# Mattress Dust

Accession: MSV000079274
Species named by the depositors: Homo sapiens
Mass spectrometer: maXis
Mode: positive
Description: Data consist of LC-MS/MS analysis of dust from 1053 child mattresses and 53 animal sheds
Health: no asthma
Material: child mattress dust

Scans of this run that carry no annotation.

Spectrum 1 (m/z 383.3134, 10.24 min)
m/z 214.2526 intensity 4
m/z 368.3879 intensity 4
m/z 383.3136 intensity 100

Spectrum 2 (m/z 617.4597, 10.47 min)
m/z 177.1064 intensity 1
m/z 617.4598 intensity 100

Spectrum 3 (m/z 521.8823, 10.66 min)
m/z 173.1559 intensity 76
m/z 370.2544 intensity 88
m/z 445.3174 intensity 100

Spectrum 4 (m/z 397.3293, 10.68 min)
m/z 228.2671 intensity 2
m/z 352.3918 intensity 2
m/z 382.4037 intensity 5
m/z 397.3277 intensity 100

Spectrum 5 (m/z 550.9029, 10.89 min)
m/z 173.1540 intensity 100

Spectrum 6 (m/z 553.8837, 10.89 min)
m/z 553.3830 intensity 100
m/z 553.8835 intensity 64

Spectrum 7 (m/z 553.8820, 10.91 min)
m/z 115.1118 intensity 8
m/z 173.1507 intensity 9
m/z 553.8824 intensity 100

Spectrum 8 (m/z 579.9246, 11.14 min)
m/z 115.1129 intensity 74
m/z 255.2296 intensity 68
m/z 283.2567 intensity 83
m/z 311.2148 intensity 100

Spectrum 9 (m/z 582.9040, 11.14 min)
m/z 173.1562 intensity 7
m/z 174.1572 intensity 4
m/z 255.2315 intensity 5
m/z 283.2638 intensity 3
m/z 582.9033 intensity 100

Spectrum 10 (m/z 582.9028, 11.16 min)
m/z 171.1372 intensity 3
m/z 173.1532 intensity 5
m/z 231.1980 intensity 4
m/z 255.2294 intensity 3
m/z 311.2133 intensity 4
m/z 371.2360 intensity 2
m/z 430.2822 intensity 3
m/z 582.9042 intensity 100

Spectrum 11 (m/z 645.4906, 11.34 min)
m/z 643.4656 intensity 1
m/z 645.4909 intensity 100

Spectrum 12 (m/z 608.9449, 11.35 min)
m/z 173.1586 intensity 100
m/z 231.1971 intensity 81
m/z 255.2301 intensity 87
m/z 371.2268 intensity 90

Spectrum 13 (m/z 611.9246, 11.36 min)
m/z 173.1560 intensity 8
m/z 611.9254 intensity 100

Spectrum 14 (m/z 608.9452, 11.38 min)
m/z 173.1533 intensity 100
m/z 429.2804 intensity 97

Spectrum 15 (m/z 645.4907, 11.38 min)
m/z 643.4731 intensity 5
m/z 645.4905 intensity 100

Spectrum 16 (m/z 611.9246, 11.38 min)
m/z 173.1512 intensity 6
m/z 311.2233 intensity 3
m/z 611.9250 intensity 100

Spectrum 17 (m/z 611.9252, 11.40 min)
m/z 115.1088 intensity 3
m/z 173.1544 intensity 7
m/z 369.2521 intensity 3
m/z 447.2935 intensity 2
m/z 563.3746 intensity 2
m/z 611.9267 intensity 100

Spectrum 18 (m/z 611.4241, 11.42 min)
m/z 115.1124 intensity 2
m/z 117.0897 intensity 1
m/z 173.1538 intensity 4
m/z 174.1619 intensity 1
m/z 185.1302 intensity 1
m/z 255.1555 intensity 1
m/z 311.2178 intensity 2
m/z 369.2549 intensity 1
m/z 387.2725 intensity 1
m/z 429.2822 intensity 1
m/z 487.3259 intensity 1
m/z 611.4236 intensity 100

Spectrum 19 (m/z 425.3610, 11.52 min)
m/z 228.2687 intensity 3
m/z 425.3599 intensity 100

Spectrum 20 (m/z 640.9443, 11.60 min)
m/z 173.1525 intensity 8
m/z 640.9451 intensity 100

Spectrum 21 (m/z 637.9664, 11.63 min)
m/z 115.1138 intensity 54
m/z 117.0910 intensity 42
m/z 173.1529 intensity 100
m/z 311.2199 intensity 53
m/z 371.2416 intensity 49
m/z 515.3913 intensity 42
m/z 516.3932 intensity 35

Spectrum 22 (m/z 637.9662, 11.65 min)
m/z 115.1116 intensity 51
m/z 117.0912 intensity 40
m/z 173.1535 intensity 100
m/z 174.1548 intensity 43
m/z 175.1343 intensity 16
m/z 231.1970 intensity 51
m/z 311.2246 intensity 27
m/z 369.2559 intensity 22
m/z 371.2450 intensity 21
m/z 387.2792 intensity 15
m/z 389.2479 intensity 18
m/z 563.3745 intensity 19
m/z 621.4102 intensity 16

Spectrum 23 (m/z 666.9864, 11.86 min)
m/z 115.1113 intensity 42
m/z 173.1509 intensity 100
m/z 174.1613 intensity 46

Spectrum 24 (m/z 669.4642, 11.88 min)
m/z 115.1113 intensity 2
m/z 173.1524 intensity 5
m/z 214.1541 intensity 5
m/z 231.1980 intensity 2
m/z 669.4634 intensity 100

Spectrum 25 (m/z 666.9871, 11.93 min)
m/z 115.1122 intensity 37
m/z 117.0913 intensity 23
m/z 173.1538 intensity 100
m/z 174.1559 intensity 9
m/z 175.1373 intensity 9
m/z 185.1364 intensity 18
m/z 214.1558 intensity 14
m/z 231.1955 intensity 32
m/z 233.1716 intensity 14
m/z 255.1601 intensity 17
m/z 289.2353 intensity 10
m/z 311.2191 intensity 11
m/z 369.2587 intensity 15
m/z 371.2374 intensity 12
m/z 387.2697 intensity 13
m/z 427.3025 intensity 9
m/z 429.2833 intensity 9
m/z 430.2855 intensity 18
m/z 447.2928 intensity 9
m/z 487.3153 intensity 11
m/z 659.4760 intensity 13

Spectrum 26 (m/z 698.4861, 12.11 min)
m/z 173.1539 intensity 13
m/z 185.1355 intensity 5
m/z 698.4866 intensity 100

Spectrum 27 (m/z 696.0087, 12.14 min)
m/z 115.1111 intensity 26
m/z 173.1538 intensity 100
m/z 185.1366 intensity 39
m/z 214.1552 intensity 21
m/z 231.1949 intensity 50
m/z 243.1755 intensity 21
m/z 289.2366 intensity 25
m/z 387.2645 intensity 24
m/z 563.3706 intensity 25

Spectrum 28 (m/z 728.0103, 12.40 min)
m/z 115.1135 intensity 9
m/z 173.1558 intensity 14
m/z 371.2455 intensity 7
m/z 728.0115 intensity 100

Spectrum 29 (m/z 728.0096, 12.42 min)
m/z 115.1122 intensity 4
m/z 173.1521 intensity 10
m/z 174.1567 intensity 5
m/z 231.1920 intensity 6
m/z 371.2417 intensity 4
m/z 387.2690 intensity 4
m/z 429.2796 intensity 5
m/z 728.0047 intensity 100

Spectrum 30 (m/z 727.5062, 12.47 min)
m/z 173.1557 intensity 12
m/z 371.2358 intensity 4
m/z 727.5070 intensity 100
